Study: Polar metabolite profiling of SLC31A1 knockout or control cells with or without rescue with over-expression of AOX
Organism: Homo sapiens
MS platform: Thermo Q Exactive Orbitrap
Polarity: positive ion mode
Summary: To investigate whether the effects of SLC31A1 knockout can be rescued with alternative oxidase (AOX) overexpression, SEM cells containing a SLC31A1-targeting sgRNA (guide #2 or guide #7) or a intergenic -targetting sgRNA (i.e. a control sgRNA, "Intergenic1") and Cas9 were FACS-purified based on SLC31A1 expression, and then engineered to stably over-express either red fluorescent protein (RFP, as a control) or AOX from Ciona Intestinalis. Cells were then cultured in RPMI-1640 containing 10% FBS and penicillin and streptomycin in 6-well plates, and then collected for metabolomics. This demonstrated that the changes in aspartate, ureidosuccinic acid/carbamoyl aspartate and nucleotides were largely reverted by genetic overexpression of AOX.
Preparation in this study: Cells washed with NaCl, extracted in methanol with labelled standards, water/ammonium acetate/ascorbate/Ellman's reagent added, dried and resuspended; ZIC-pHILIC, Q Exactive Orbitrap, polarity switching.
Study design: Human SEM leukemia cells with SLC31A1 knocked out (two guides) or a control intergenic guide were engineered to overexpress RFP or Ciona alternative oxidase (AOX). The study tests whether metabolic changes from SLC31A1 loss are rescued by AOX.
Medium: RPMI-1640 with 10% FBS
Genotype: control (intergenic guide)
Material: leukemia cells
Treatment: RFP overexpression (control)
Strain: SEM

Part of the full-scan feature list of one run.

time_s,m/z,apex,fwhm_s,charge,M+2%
592,428.035,3.1e7,15,1,2
592,131.118,1.6e6,13,-,-
592,855.058,1.5e6,13,1,6
592,192.050,1.1e6,24,-,-
592,450.018,1.0e6,30,1,-
592,325.042,6.9e5,13,1,-
592,120.066,5.4e5,18,-,-
592,642.029,5.1e5,13,1,21
592,245.113,4.9e5,16,1,-
592,491.032,4.7e5,19,1,19
593,166.071,2.9e7,18,1,1
593,136.062,2.1e6,27,1,-
593,210.061,1.6e6,24,1,-
595,138.055,5.7e5,13,-,-
595,348.069,5.5e5,30,-,-
595,191.066,4.4e5,22,-,-
595,625.111,3.9e5,13,1,-
596,608.088,2.8e6,13,1,6
596,204.086,9.0e5,15,1,-
598,120.066,4.4e5,24,-,-
599,293.098,1.7e6,30,-,-
599,83.060,7.1e5,217,-,-
601,233.065,3.8e5,13,1,-
602,275.087,4.2e5,18,1,-
604,360.113,1.3e6,24,1,3
605,231.097,5.4e5,15,1,-
607,231.011,5.3e5,14,-,-
607,324.091,4.0e5,30,-,-
610,365.068,8.9e5,23,1,-
620,391.086,3.9e5,40,1,-
622,324.058,5.4e5,12,1,-
623,165.087,9.5e5,6,-,-
623,263.124,5.4e5,14,1,-
623,321.092,4.5e5,6,-,-
623,335.073,3.9e5,12,1,-
631,347.058,5.2e5,18,-,-
634,342.102,1.1e6,18,1,-
636,393.102,1.2e6,18,1,-
637,249.061,5.9e5,14,1,-
639,231.011,9.9e5,14,1,-
639,275.040,4.6e5,15,1,-
640,226.056,1.1e6,17,1,6
640,442.062,5.8e5,27,1,-
642,330.102,4.3e5,15,1,-
643,335.058,4.6e5,14,1,-
645,210.061,2.3e6,15,1,-
645,365.081,7.9e5,27,1,-
646,584.087,1.2e6,14,1,6
649,508.002,5.7e5,17,1,-
651,405.008,4.1e6,15,1,3
651,422.035,3.6e6,15,1,3
651,382.077,1.0e6,21,1,-
651,426.990,6.3e5,17,1,-
651,147.077,4.4e5,6,-,-
655,291.130,5.4e5,14,1,-
657,364.065,1.2e6,14,-,-
660,470.113,6.6e5,17,1,-
665,360.113,1.6e6,14,1,7
665,365.068,1.1e6,15,1,-
665,307.065,8.4e5,14,1,-
666,305.097,1.5e6,12,1,-
666,327.079,4.4e5,12,-,-
669,277.103,6.5e5,12,1,-
672,404.024,2.3e6,15,1,3
680,165.087,7.5e5,11,-,-
688,164.067,8.6e5,20,1,15
688,123.040,5.5e5,15,1,16
688,195.025,4.4e5,12,-,-
689,307.077,4.3e5,14,1,-
691,366.065,5.6e5,15,1,-
694,428.082,5.4e5,18,1,-
694,322.076,4.8e5,15,1,-
698,619.162,4.1e5,14,1,9
703,165.087,8.1e5,6,-,-
704,201.040,8.0e5,18,1,-
707,444.030,2.8e6,17,1,3
712,157.170,7.2e5,106,1,-
720,361.039,9.8e5,20,1,-
720,378.065,5.6e5,18,1,-
720,383.021,5.5e5,17,1,-
727,400.088,1.5e6,15,1,-
730,480.097,5.7e5,15,1,-
733,402.086,5.4e5,15,1,-
735,407.042,3.9e5,17,1,-
740,165.087,3.9e5,6,-,-
749,133.097,6.3e5,22,1,-
752,446.094,4.0e5,17,1,-
763,366.065,9.0e5,17,1,3
763,371.021,4.7e5,17,1,-
801,322.076,6.9e6,12,1,2
801,344.058,4.7e6,14,1,2
801,367.133,1.1e6,12,1,3
801,360.032,7.1e5,12,-,-
801,665.126,6.4e5,9,1,6
801,304.066,6.1e5,12,1,-
815,130.086,6.7e5,22,-,-
817,155.127,1.6e6,22,-,-
817,137.103,8.2e5,25,-,-
817,147.113,4.6e5,22,1,-
845,171.149,8.3e5,57,-,-
845,130.097,3.9e5,23,-,-
846,175.119,4.1e7,22,1,-
846,185.127,1.0e7,25,-,-
846,176.116,5.8e5,26,1,-
846,158.092,5.0e5,25,1,-
846,184.124,4.8e5,25,-,-
848,197.101,5.2e5,23,1,-
855,74.096,1.2e6,483,-,-
863,171.149,8.4e5,95,-,-
939,128.954,4.1e5,107,-,-
956,164.067,4.5e5,115,1,-
1020,128.954,7.1e5,36,-,-
1023,146.165,5.1e5,98,-,-
1036,128.954,1.0e6,16,-,-
1037,165.087,6.0e5,37,1,-
1048,168.946,4.1e5,8,-,-
1060,171.149,9.2e5,249,-,-
1065,128.963,4.3e5,32,-,-
1066,130.958,2.1e6,10,-,-
1067,74.096,8.8e5,28,-,-
1067,128.945,5.9e5,18,-,-
1067,104.008,5.7e5,29,-,-
1067,170.950,4.5e5,29,-,-
1067,889.740,3.9e5,20,-,-
1067,128.964,3.9e5,28,-,-
1069,128.957,3.0e6,22,-,-
1069,342.885,1.4e6,28,-,-
1069,128.992,1.1e6,9,-,-
1069,234.905,8.9e5,32,-,-
1069,875.769,8.8e5,19,1,-
1069,274.895,7.9e5,31,-,-
1069,571.848,6.0e5,26,1,-
1069,466.841,4.8e5,7,-,-
1069,550.839,4.6e5,10,-,-
1069,711.751,4.4e5,18,-,-
1069,717.827,4.4e5,25,-,-
1069,645.806,4.4e5,25,-,-
1070,486.864,7.5e6,28,1,-
1070,632.843,4.9e6,26,-,-
1070,884.788,2.6e6,23,-,-
1070,128.960,1.4e6,29,-,-
1070,778.823,1.3e6,26,1,10
1070,128.914,1.1e6,10,-,-
1070,84.963,5.1e5,22,-,-
1070,926.781,4.6e5,22,-,-
1070,209.973,4.6e5,35,-,-
1070,340.859,4.5e5,29,-,-
1070,488.842,4.1e5,26,-,-
1070,297.920,3.8e5,31,-,-
1072,168.946,4.2e7,32,-,-
1072,424.863,1.2e7,28,1,3
1072,464.881,6.9e6,29,1,5
1072,592.827,5.4e6,25,1,5
1072,526.883,5.1e6,28,1,5
1072,782.768,2.3e6,25,1,-
1072,610.860,1.8e6,26,1,-
1072,844.767,1.3e6,22,-,-
1072,169.980,8.3e5,31,-,-
1072,979.761,8.2e5,18,1,-
1072,862.804,6.1e5,18,-,-
1072,541.820,5.4e5,20,-,-
1072,549.870,4.5e5,23,1,-
1072,729.789,4.2e5,19,-,-
1072,583.809,4.2e5,18,-,-
1072,770.306,3.8e5,15,2,-
1073,128.953,3.7e8,18,1,-
1073,234.918,1.2e8,32,1,2
1073,274.910,1.1e8,29,1,1
1073,340.881,6.2e7,28,-,-
1073,380.873,4.1e7,28,1,-
1073,570.845,6.5e6,26,-,-
1073,508.846,6.2e6,26,1,-
1073,530.829,5.4e6,26,1,5
1073,314.902,4.8e6,28,-,-
1073,676.804,4.7e6,25,-,-
1073,252.928,4.6e6,32,-,-
1073,636.789,4.6e6,26,1,-
1073,592.801,4.4e6,25,1,9
1073,658.771,4.2e6,25,1,5
1073,906.771,2.9e6,23,1,6
1073,928.755,1.9e6,25,1,-
1073,804.753,1.9e6,25,-,-
1073,990.753,1.8e6,25,1,-
1073,764.730,1.8e6,25,1,-
1073,780.796,1.4e6,20,1,-
1073,826.735,1.3e6,23,-,-
1073,727.816,1.2e6,16,-,-
1073,853.786,1.2e6,20,1,-
1073,791.787,1.1e6,22,-,-
1073,948.758,1.0e6,19,1,-
1073,749.794,9.9e5,20,-,-
1073,634.815,9.5e5,16,-,-
1073,937.774,8.9e5,20,-,-
1073,581.836,8.2e5,18,-,-
1073,643.835,8.2e5,19,-,-
1073,959.751,7.1e5,20,-,-
1073,802.778,6.9e5,19,-,-
1073,886.758,6.9e5,20,-,-
1073,499.827,5.6e5,22,-,-
1073,939.746,5.4e5,20,-,-
